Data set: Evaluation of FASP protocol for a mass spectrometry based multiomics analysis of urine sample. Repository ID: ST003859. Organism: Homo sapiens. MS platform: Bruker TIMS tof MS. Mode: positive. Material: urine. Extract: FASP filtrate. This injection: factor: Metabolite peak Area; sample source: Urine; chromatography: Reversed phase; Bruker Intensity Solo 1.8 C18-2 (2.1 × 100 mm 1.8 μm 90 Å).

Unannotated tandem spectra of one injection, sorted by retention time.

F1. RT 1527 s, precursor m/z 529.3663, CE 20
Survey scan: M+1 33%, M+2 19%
74.041 / 31%
99.938 / 31%
121.062 / 52%
140.901 / 100%
192.101 / 31%
330.345 / 31%
361.750 / 31%
407.234 / 31%
441.311 / 69%

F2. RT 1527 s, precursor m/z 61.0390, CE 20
43.983 / 100%

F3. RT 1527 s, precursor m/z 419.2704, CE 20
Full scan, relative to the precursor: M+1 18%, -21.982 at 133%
69.004 / 17%
75.090 / 17%
171.177 / 17%
196.029 / 17%
211.146 / 17%
212.230 / 17%
222.247 / 17%
232.278 / 17%
283.757 / 17%
284.883 / 80%
323.050 / 17%
323.912 / 70%
356.231 / 39%
360.216 / 61%
361.831 / 76%
381.353 / 17%
396.037 / 17%
399.195 / 44%
406.812 / 17%
419.267 / 100%

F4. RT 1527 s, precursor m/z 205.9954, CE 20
55.934 / 100%
70.010 / 20%
94.922 / 20%
116.994 / 76%
127.107 / 20%
172.022 / 20%
176.069 / 20%
180.012 / 20%
185.862 / 20%

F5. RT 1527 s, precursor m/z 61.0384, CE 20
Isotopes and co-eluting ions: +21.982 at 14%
47.507 / 100%

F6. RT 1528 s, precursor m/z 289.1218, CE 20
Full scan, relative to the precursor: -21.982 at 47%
44.019 / 14%
48.016 / 14%
62.059 / 74%
116.995 / 100%
123.953 / 14%
143.076 / 14%
158.955 / 14%
198.965 / 78%
212.043 / 14%
214.959 / 85%
270.834 / 14%
275.032 / 14%

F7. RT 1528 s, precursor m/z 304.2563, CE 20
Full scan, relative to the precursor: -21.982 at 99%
74.925 / 17%
105.875 / 17%
123.946 / 100%
157.960 / 48%
190.126 / 17%
217.103 / 39%
221.278 / 17%

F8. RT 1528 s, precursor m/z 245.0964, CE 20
43.011 / 16%
57.069 / 100%
79.043 / 16%
225.789 / 16%
245.096 / 75%

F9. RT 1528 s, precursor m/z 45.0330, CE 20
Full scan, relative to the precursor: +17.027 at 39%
43.016 / 100%

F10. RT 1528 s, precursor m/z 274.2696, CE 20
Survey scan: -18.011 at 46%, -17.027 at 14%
42.010 / 58%
44.013 / 32%
50.015 / 7%
55.933 / 25%
56.052 / 39%
138.962 / 43%
158.972 / 31%
213.005 / 34%
231.108 / 7%
255.248 / 31%
262.299 / 7%
265.319 / 7%
274.271 / 100%

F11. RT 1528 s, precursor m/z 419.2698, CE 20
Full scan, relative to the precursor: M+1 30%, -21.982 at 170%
97.003 / 15%
98.882 / 15%
146.023 / 15%
152.153 / 15%
175.931 / 15%
210.795 / 15%
216.960 / 15%
223.171 / 15%
224.130 / 15%
248.144 / 15%
258.176 / 15%
271.061 / 15%
295.331 / 15%
296.908 / 15%
361.313 / 15%
362.366 / 15%
400.428 / 15%
419.269 / 100%

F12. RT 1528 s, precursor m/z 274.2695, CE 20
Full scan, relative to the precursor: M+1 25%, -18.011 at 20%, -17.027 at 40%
56.943 / 44%
57.071 / 52%
98.982 / 11%
141.935 / 11%
153.934 / 21%
176.982 / 44%
243.918 / 11%
255.247 / 36%
274.271 / 100%

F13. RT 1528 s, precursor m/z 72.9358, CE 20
50.740 / 100%

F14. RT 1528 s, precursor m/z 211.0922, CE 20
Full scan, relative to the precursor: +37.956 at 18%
43.346 / 100%
68.199 / 100%
87.431 / 100%
88.623 / 100%
99.399 / 100%
99.847 / 100%
143.919 / 100%
152.723 / 100%
176.616 / 100%

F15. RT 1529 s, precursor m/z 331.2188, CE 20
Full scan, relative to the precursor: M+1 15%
41.041 / 39%
57.078 / 36%
66.058 / 10%
85.886 / 9%
93.907 / 9%
130.977 / 75%
149.905 / 51%
178.921 / 23%
187.085 / 9%
209.863 / 9%
227.000 / 9%
239.233 / 54%
313.263 / 39%
328.730 / 9%
331.220 / 100%

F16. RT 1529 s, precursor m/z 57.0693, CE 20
55.305 / 100%

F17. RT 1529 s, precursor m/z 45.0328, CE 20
40.969 / 100%
41.842 / 100%

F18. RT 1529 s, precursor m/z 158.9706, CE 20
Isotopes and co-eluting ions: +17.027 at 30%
54.947 / 30%
55.935 / 35%
56.941 / 100%
66.948 / 55%
70.959 / 54%
109.144 / 12%
122.906 / 12%

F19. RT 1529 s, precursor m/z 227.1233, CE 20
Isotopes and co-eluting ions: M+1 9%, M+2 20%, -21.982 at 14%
46.995 / 52%
50.944 / 15%
53.038 / 81%
73.989 / 15%
84.081 / 100%
121.062 / 79%
143.076 / 15%
201.090 / 15%

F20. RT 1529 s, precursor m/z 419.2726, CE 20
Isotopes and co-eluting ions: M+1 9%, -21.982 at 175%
159.824 / 14%
172.032 / 100%
327.130 / 14%
328.895 / 50%
344.826 / 50%
359.210 / 80%
386.950 / 14%
413.654 / 14%
419.273 / 52%

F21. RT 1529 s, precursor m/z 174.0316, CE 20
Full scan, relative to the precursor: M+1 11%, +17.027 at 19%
72.987 / 100%
87.196 / 100%
122.836 / 100%
140.873 / 100%

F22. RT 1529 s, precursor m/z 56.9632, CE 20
50.476 / 24%
56.963 / 100%

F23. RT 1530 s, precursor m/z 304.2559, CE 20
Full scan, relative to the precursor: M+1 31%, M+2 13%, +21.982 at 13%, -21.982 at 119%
85.945 / 16%
99.032 / 16%
127.847 / 16%
129.964 / 72%
200.184 / 16%
202.969 / 16%
211.144 / 100%
219.220 / 16%
245.912 / 35%
249.821 / 74%
257.011 / 77%

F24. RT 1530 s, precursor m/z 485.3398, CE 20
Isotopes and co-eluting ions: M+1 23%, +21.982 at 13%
53.038 / 36%
58.072 / 53%
73.028 / 45%
84.910 / 9%
121.062 / 70%
165.090 / 100%
176.115 / 33%
253.088 / 37%
268.184 / 9%
268.810 / 9%
290.944 / 18%
292.228 / 58%
359.203 / 70%
433.092 / 9%

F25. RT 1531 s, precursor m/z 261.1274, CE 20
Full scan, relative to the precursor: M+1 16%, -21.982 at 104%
42.958 / 16%
147.026 / 100%
198.227 / 16%
200.990 / 72%
201.110 / 16%
221.806 / 16%
231.921 / 16%
261.125 / 66%

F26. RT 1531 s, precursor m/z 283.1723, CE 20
41.305 / 5%
44.013 / 43%
45.032 / 100%
55.017 / 12%
55.054 / 33%
73.028 / 24%
74.936 / 5%
80.692 / 5%
81.544 / 5%
84.354 / 5%
107.307 / 5%
109.361 / 5%
125.699 / 5%
125.727 / 5%
150.386 / 5%
165.343 / 5%
203.924 / 30%
210.653 / 5%
222.008 / 5%
230.838 / 5%
242.462 / 5%

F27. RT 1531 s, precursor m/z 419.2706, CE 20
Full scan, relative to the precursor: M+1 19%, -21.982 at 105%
57.070 / 100%
96.895 / 21%
100.114 / 21%
106.942 / 21%
172.203 / 21%
202.772 / 21%
208.222 / 81%
219.952 / 21%
293.136 / 77%
317.380 / 21%
317.873 / 88%
329.757 / 21%
342.033 / 21%
353.871 / 77%
358.791 / 49%
413.401 / 21%
419.276 / 72%

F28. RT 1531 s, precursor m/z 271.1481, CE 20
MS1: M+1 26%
45.032 / 100%
53.038 / 53%
55.938 / 60%
60.039 / 13%
66.051 / 13%
75.078 / 13%
90.035 / 13%
121.859 / 13%
131.061 / 13%
132.902 / 79%
145.898 / 13%
196.937 / 13%
254.245 / 91%

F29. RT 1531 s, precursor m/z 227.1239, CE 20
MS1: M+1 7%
40.026 / 96%
44.057 / 100%
60.018 / 18%
102.922 / 18%
143.162 / 18%
149.922 / 20%
173.940 / 18%
184.050 / 50%

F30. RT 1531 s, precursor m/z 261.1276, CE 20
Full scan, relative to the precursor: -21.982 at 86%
41.039 / 100%
148.848 / 13%
155.959 / 44%
165.968 / 79%
186.140 / 13%
219.071 / 13%
222.078 / 13%
230.977 / 13%
231.206 / 13%
261.125 / 76%

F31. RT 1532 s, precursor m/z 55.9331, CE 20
51.301 / 47%
55.932 / 100%

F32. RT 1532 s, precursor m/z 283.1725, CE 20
43.053 / 93%
45.033 / 100%
57.069 / 22%
60.043 / 46%
64.778 / 8%
69.068 / 51%
71.085 / 34%
77.270 / 8%
89.058 / 50%
100.401 / 8%
107.086 / 47%
117.918 / 25%
125.090 / 8%
128.771 / 8%
163.017 / 29%
196.263 / 8%
226.018 / 8%
277.522 / 8%

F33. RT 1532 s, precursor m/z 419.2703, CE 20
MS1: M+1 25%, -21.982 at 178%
125.955 / 7%
220.201 / 7%
260.160 / 7%
280.847 / 7%
312.295 / 25%
322.764 / 7%
339.972 / 7%
345.825 / 7%
419.272 / 100%

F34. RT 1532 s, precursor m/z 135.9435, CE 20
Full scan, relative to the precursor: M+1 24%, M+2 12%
41.378 / 100%
47.567 / 100%
47.945 / 100%
58.156 / 100%
79.586 / 100%

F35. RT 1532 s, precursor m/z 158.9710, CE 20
55.934 / 43%
55.944 / 86%
56.944 / 100%
57.941 / 70%
58.064 / 95%
70.957 / 70%
89.539 / 16%
97.415 / 16%
102.720 / 18%
109.361 / 16%
115.054 / 71%
128.208 / 16%
148.721 / 16%

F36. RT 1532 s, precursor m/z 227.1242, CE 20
76.564 / 32%
120.675 / 32%
138.039 / 32%
163.682 / 32%
165.666 / 32%
181.060 / 100%
184.429 / 32%
195.289 / 32%
197.984 / 32%

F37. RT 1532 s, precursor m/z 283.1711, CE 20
45.034 / 100%
46.064 / 51%
50.749 / 10%
52.253 / 10%
53.275 / 10%
57.070 / 58%
58.954 / 10%
100.300 / 10%
120.340 / 10%
129.573 / 10%
130.974 / 67%
132.132 / 10%
132.495 / 10%
134.086 / 10%
135.115 / 56%
140.221 / 10%
162.830 / 10%
182.880 / 10%
193.009 / 10%
202.033 / 43%
239.671 / 10%
247.224 / 10%
250.656 / 10%

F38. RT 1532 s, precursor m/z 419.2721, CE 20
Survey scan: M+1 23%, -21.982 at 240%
132.904 / 6%
149.939 / 6%
164.921 / 50%
176.119 / 6%
194.168 / 6%
195.783 / 6%
255.763 / 6%
299.840 / 6%
321.898 / 6%
352.271 / 6%
406.191 / 6%
419.271 / 100%

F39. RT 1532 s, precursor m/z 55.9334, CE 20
43.894 / 100%
54.013 / 38%

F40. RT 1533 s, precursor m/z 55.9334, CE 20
53.681 / 3%
55.934 / 100%

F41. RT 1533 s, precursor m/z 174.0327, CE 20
40.709 / 100%
47.246 / 100%
47.834 / 100%
53.453 / 100%
57.724 / 100%
68.860 / 100%
91.875 / 100%
131.643 / 100%

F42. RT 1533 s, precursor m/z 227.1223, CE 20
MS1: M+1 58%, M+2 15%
45.034 / 93%
46.911 / 13%
51.022 / 43%
56.964 / 93%
92.064 / 13%
129.906 / 13%
135.113 / 100%
214.876 / 13%
221.827 / 13%

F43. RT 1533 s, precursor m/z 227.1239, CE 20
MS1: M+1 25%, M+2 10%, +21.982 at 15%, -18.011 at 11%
41.033 / 18%
45.034 / 100%
80.952 / 18%
86.093 / 88%
97.026 / 80%
116.930 / 55%

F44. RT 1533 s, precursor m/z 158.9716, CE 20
50.809 / 20%
51.132 / 20%
58.156 / 20%
59.049 / 100%
102.427 / 20%
103.547 / 20%
105.853 / 20%
116.251 / 20%
137.325 / 20%
154.418 / 20%

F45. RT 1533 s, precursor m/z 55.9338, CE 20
40.221 / 16%
55.934 / 100%

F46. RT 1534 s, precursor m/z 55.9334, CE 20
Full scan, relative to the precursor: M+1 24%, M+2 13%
47.342 / 6%
50.416 / 6%
55.933 / 100%

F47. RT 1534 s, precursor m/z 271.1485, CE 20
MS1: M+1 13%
42.931 / 18%
51.022 / 71%
55.935 / 86%
71.085 / 100%
90.901 / 45%
102.885 / 18%
121.062 / 53%
160.908 / 18%
168.849 / 18%
209.906 / 18%
212.851 / 43%
212.947 / 45%
219.039 / 18%
224.860 / 18%
255.810 / 53%

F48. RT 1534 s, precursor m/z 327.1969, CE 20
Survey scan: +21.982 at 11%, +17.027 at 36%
41.038 / 100%
45.037 / 47%
57.067 / 88%
154.905 / 51%
163.971 / 59%
167.045 / 15%
192.911 / 73%
259.826 / 15%

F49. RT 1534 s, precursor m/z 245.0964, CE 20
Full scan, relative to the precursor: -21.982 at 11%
52.042 / 26%
52.994 / 26%
66.050 / 26%
80.918 / 26%
82.888 / 26%
185.982 / 100%

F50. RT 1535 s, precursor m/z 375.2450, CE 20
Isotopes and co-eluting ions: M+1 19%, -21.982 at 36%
60.089 / 4%
91.054 / 35%
111.957 / 8%
179.005 / 28%
218.072 / 4%
244.867 / 7%
249.107 / 21%
275.016 / 21%
276.016 / 4%
283.106 / 4%
284.841 / 28%
298.674 / 4%
323.906 / 4%
333.880 / 18%
346.729 / 4%
375.243 / 100%

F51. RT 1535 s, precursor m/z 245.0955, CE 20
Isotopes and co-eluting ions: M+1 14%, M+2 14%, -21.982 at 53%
41.043 / 100%
48.903 / 100%
68.920 / 100%
84.098 / 100%
140.817 / 100%
200.861 / 100%
221.144 / 100%
